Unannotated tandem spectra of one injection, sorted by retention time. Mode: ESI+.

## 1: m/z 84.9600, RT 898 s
77.999,103
81.937,99
83.060,95
84.960,999

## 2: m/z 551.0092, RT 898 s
115.961,169
133.968,82
151.982,121
155.986,78
175.991,92
247.931,126
526.008,140
526.992,999
527.496,319
527.989,101

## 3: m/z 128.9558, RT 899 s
78.015,456
90.946,727
106.993,999
107.946,500
113.968,608
114.971,955
116.973,912
117.005,923
125.941,489
126.965,662

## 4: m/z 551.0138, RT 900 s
133.969,51
229.926,57
247.938,51
250.910,44
470.981,47
525.990,45
526.996,999
527.489,171
527.992,194
537.005,71

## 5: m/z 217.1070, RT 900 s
92.898,172
114.974,101
133.928,212
159.968,111
168.067,101
176.952,97
183.968,101
196.953,104
214.910,155
217.104,999

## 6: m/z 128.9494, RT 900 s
78.996,401
84.960,711
87.005,431
90.944,356
110.013,379
114.970,999
116.007,348
116.972,689
117.005,401
118.968,560

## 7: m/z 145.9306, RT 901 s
84.961,329
90.951,266
113.963,194
117.962,175
117.980,185
121.966,999
122.019,333
123.964,292
131.976,234
141.969,171

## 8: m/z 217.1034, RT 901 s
84.959,72
90.946,108
94.900,93
143.995,66
151.941,91
168.976,144
174.956,85
177.965,121
178.947,100
217.105,999

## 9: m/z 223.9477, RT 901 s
97.969,459
113.962,396
131.974,188
141.957,598
143.935,199
156.983,166
157.975,191
159.968,999
177.982,293
198.956,160

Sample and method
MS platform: maXis
Run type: blank
Project: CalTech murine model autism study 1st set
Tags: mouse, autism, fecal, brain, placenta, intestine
